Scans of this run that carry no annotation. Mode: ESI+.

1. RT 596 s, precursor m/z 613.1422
117.090 <1.3>
123.040 <3.7>
137.055 <1.7>
158.963 <1.5>
179.065 <1.8>
181.080 <2.7>
195.098 <2.6>
197.075 <1.7>
237.107 <1.9>
239.124 <1.4>
251.122 <1.3>
253.103 <1.4>
313.160 <2.0>
351.218 <1.3>
389.245 <2.5>
433.272 <1.4>
447.286 <1.5>
590.057 <3.8>
590.392 <5.6>
590.723 <2.4>
609.403 <11.7>
609.665 <1.5>
609.738 <100.0>
610.072 <67.2>
610.407 <30.7>
610.741 <12.9>
611.074 <3.6>
611.331 <1.4>
611.414 <3.5>
613.141 <60.5>

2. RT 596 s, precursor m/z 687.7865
123.040 <0.7>
255.115 <0.6>
639.090 <1.2>
639.421 <1.1>
668.104 <0.7>
668.435 <0.7>
671.428 <3.2>
671.678 <5.0>
671.929 <4.1>
672.178 <2.1>
672.436 <1.0>
685.427 <0.8>
685.558 <0.6>
687.786 <100.0>

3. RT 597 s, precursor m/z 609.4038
115.075 <0.6>
123.040 <1.2>
137.053 <1.1>
181.080 <1.1>
193.078 <0.6>
197.075 <0.9>
200.950 <4.3>
253.102 <0.6>
590.385 <0.7>
590.875 <0.8>
591.130 <1.4>
591.386 <1.1>
607.332 <0.7>
607.397 <0.7>
607.902 <0.6>
609.403 <100.0>

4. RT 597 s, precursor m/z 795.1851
716.805 <0.7>
717.135 <0.8>
717.473 <0.5>
746.151 <0.9>
746.484 <1.0>
746.823 <0.7>
750.826 <0.5>
751.153 <0.6>
751.489 <0.5>
791.489 <0.5>
792.504 <0.6>
793.511 <0.6>
795.184 <100.0>

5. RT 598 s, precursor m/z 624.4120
123.041 <0.7>
351.954 <0.5>
393.966 <1.3>
415.966 <0.5>
455.983 <0.6>
475.987 <0.9>
477.982 <1.8>
539.998 <4.9>
540.999 <0.6>
558.010 <1.8>
622.020 <34.2>
624.412 <100.0>

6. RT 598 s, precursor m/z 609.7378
123.039 <0.6>
200.949 <2.4>
590.876 <0.9>
591.132 <0.7>
591.383 <0.6>
608.150 <0.5>
609.737 <100.0>

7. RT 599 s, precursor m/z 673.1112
123.040 <0.5>
200.949 <1.2>
624.412 <1.1>
624.745 <1.0>
625.080 <0.6>
653.430 <0.6>
653.766 <0.6>
660.418 <2.3>
660.672 <3.1>
660.923 <2.3>
661.173 <1.7>
661.425 <0.5>
670.451 <0.6>
670.949 <0.5>
671.426 <22.7>
671.546 <0.9>
673.110 <100.0>

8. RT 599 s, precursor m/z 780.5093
702.462 <0.6>
702.796 <0.6>
731.476 <0.7>
731.812 <1.1>
732.150 <0.5>
736.489 <0.5>
763.240 <0.6>
763.482 <0.6>
780.509 <100.0>

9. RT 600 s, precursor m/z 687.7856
671.425 <2.1>
671.677 <3.0>
671.927 <2.3>
672.177 <1.1>
672.430 <0.5>
687.785 <100.0>

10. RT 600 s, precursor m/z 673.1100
200.949 <0.7>
624.414 <0.5>
660.420 <1.8>
660.671 <2.6>
660.920 <1.8>
661.169 <1.0>
670.439 <0.5>
671.426 <12.2>
671.559 <0.6>
673.109 <100.0>

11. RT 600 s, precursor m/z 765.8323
716.800 <0.7>
717.133 <0.9>
717.467 <0.7>
746.153 <0.5>
752.224 <0.5>
762.981 <0.9>
763.232 <1.9>
763.487 <1.9>
763.734 <1.1>
765.833 <100.0>

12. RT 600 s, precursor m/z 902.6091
843.544 <0.6>
843.882 <0.9>
858.223 <0.7>
858.558 <1.3>
858.887 <0.8>
902.609 <100.0>

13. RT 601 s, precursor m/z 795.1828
226.948 <0.5>
717.136 <0.5>
736.149 <1.5>
736.481 <1.4>
736.816 <1.5>
737.155 <0.8>
750.822 <4.2>
751.156 <4.9>
751.492 <4.0>
751.831 <1.6>
752.223 <0.7>
752.476 <0.5>
780.166 <0.5>
780.516 <0.5>
791.495 <0.6>
791.833 <0.5>
792.492 <0.6>
793.497 <0.6>
795.183 <100.0>

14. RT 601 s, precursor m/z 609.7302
200.947 <0.8>
609.730 <100.0>

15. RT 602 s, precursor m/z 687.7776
671.416 <1.5>
671.669 <2.0>
671.920 <1.7>
672.169 <0.8>
685.421 <0.6>
686.182 <0.5>
687.777 <100.0>

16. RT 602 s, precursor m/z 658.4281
123.038 <0.7>
195.093 <0.5>
609.398 <0.7>
609.732 <1.0>
610.063 <0.9>
638.400 <3.3>
638.650 <5.0>
638.903 <3.7>
639.150 <2.1>
639.405 <0.6>
655.405 <0.6>
656.405 <0.8>
656.653 <1.2>
656.908 <1.3>
658.428 <100.0>

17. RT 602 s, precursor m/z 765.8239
721.464 <0.7>
721.799 <0.7>
729.952 <0.6>
730.203 <0.6>
762.973 <0.6>
763.217 <0.7>
763.480 <0.8>
763.726 <0.6>
765.824 <100.0>

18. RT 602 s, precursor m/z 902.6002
843.535 <1.3>
843.873 <1.6>
844.202 <1.2>
858.214 <0.8>
858.549 <1.0>
858.883 <1.1>
902.600 <100.0>

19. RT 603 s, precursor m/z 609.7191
200.943 <1.3>
609.718 <100.0>

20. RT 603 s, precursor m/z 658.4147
627.631 <0.5>
638.388 <3.1>
638.638 <3.3>
638.890 <2.5>
639.140 <1.6>
639.387 <0.9>
656.392 <0.5>
656.642 <0.7>
656.894 <0.7>
658.415 <100.0>

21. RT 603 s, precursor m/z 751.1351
719.176 <0.6>
730.438 <0.6>
730.690 <0.6>
751.135 <100.0>

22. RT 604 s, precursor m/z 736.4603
226.940 <0.6>
687.429 <0.7>
687.763 <0.9>
688.096 <0.7>
718.934 <1.2>
719.185 <2.3>
719.434 <1.5>
719.685 <0.9>
736.460 <100.0>

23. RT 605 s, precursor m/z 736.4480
718.919 <1.3>
719.170 <1.6>
719.420 <1.4>
719.674 <0.8>
719.923 <0.6>
736.448 <100.0>

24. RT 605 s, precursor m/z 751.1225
707.100 <0.6>
708.167 <0.6>
708.420 <0.8>
751.122 <100.0>

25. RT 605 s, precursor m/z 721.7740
672.748 <0.9>
673.080 <1.7>
673.410 <1.2>
673.750 <0.7>
702.094 <0.6>
702.425 <0.6>
707.917 <1.5>
708.166 <2.2>
708.418 <1.7>
708.672 <1.0>
708.922 <0.7>
718.922 <6.6>
719.173 <10.2>
719.423 <8.3>
719.674 <5.2>
719.923 <2.3>
720.177 <1.4>
721.773 <100.0>

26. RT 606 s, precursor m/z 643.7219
123.032 <1.0>
193.070 <0.6>
197.063 <0.6>
200.936 <0.5>
627.362 <2.9>
627.614 <4.6>
627.866 <3.5>
628.117 <1.5>
640.393 <0.5>
641.289 <0.5>
641.888 <0.5>
643.721 <100.0>

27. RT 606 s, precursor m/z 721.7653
673.071 <0.5>
686.147 <0.7>
707.908 <1.7>
708.157 <1.4>
708.408 <1.0>
708.660 <0.8>
718.912 <3.6>
719.164 <5.7>
719.414 <4.7>
719.666 <2.7>
719.917 <1.3>
720.168 <0.9>
721.765 <100.0>

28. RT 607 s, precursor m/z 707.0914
123.032 <0.5>
200.936 <0.6>
658.057 <0.8>
658.394 <1.6>
658.732 <1.4>
675.144 <0.6>
686.396 <1.0>
686.643 <1.1>
686.898 <0.7>
687.414 <1.1>
687.743 <1.0>
688.074 <0.6>
704.402 <0.8>
707.090 <100.0>

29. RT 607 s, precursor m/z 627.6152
123.032 <5.2>
137.046 <2.8>
181.069 <3.4>
197.063 <1.7>
209.064 <1.7>
211.077 <2.5>
255.101 <1.8>
311.122 <1.8>
313.134 <1.6>
329.135 <2.1>
609.362 <3.5>
609.700 <3.3>
610.034 <1.8>
624.040 <3.0>
624.375 <6.8>
624.712 <4.6>
625.267 <1.6>
625.478 <1.8>
627.614 <100.0>

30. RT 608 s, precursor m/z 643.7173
627.359 <1.5>
627.611 <2.3>
627.859 <1.4>
628.110 <0.8>
641.870 <0.5>
643.717 <100.0>

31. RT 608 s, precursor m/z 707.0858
658.391 <0.8>
658.723 <0.5>
675.136 <0.6>
686.391 <1.2>
686.642 <1.2>
686.893 <0.5>
707.085 <100.0>

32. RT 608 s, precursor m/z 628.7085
616.351 <1.0>
616.604 <0.8>
616.855 <0.6>
628.708 <100.0>

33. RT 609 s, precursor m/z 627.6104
123.032 <3.3>
181.070 <3.7>
209.061 <3.3>
237.090 <2.4>
253.084 <2.4>
329.129 <2.4>
563.334 <2.6>
624.371 <2.9>
624.703 <2.8>
625.361 <2.1>
625.482 <2.2>
627.611 <100.0>

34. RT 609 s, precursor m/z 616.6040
123.032 <4.0>
137.045 <2.3>
181.069 <4.9>
195.086 <3.5>
197.062 <2.7>
233.154 <1.9>
235.113 <2.0>
255.102 <2.0>
309.141 <1.9>
311.124 <2.7>
313.136 <2.0>
325.138 <1.8>
329.128 <2.8>
380.218 <2.6>
389.219 <2.3>
409.231 <2.7>
438.252 <4.5>
447.254 <3.9>
467.271 <3.5>
467.767 <1.9>
477.950 <1.8>
496.287 <1.8>
505.284 <1.7>
525.812 <2.2>
539.961 <5.3>
557.971 <2.8>
613.270 <2.5>
613.370 <1.8>
613.474 <3.5>
614.296 <2.1>
614.469 <3.0>
616.604 <100.0>

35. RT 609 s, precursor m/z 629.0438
123.032 <0.7>
616.351 <0.6>
616.598 <0.6>
627.360 <7.8>
627.486 <0.9>
629.043 <100.0>

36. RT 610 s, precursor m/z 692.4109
226.934 <0.5>
643.385 <1.0>
643.717 <1.6>
644.050 <1.4>
644.386 <0.5>
672.731 <0.8>
674.885 <3.5>
675.136 <4.2>
675.388 <3.2>
675.638 <1.8>
675.890 <0.9>
692.412 <100.0>

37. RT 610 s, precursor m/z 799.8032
226.933 <0.6>
721.422 <0.9>
721.762 <1.0>
722.094 <0.6>
750.773 <0.9>
751.106 <1.1>
751.444 <0.6>
755.447 <0.6>
755.773 <0.5>
796.464 <0.5>
799.803 <100.0>

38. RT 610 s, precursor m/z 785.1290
706.751 <0.7>
721.426 <0.6>
736.101 <1.7>
736.437 <2.5>
736.768 <1.8>
737.101 <1.3>
765.446 <1.0>
765.789 <1.0>
766.449 <0.8>
766.685 <0.7>
766.939 <0.6>
785.129 <100.0>

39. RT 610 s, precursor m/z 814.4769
123.032 <0.6>
736.099 <0.6>
736.435 <0.7>
736.768 <0.6>
755.442 <1.1>
755.783 <1.2>
756.113 <0.9>
770.118 <2.5>
770.453 <3.1>
770.793 <2.9>
771.124 <1.0>
771.452 <0.8>
799.466 <0.7>
799.812 <0.5>
800.137 <0.6>
812.586 <0.6>
814.478 <100.0>

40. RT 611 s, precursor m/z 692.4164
643.387 <0.5>
643.721 <0.8>
644.057 <0.5>
674.890 <2.4>
675.141 <3.6>
675.392 <3.1>
675.641 <1.6>
675.896 <0.8>
692.417 <100.0>

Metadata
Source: Mus musculus
Acquired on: maXis
Preparation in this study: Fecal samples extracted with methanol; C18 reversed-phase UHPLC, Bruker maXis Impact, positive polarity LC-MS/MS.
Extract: methanol
Method: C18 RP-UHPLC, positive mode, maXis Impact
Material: feces
Study: SEED Mouse Fecal
Keywords: mouse, fecal, SEED
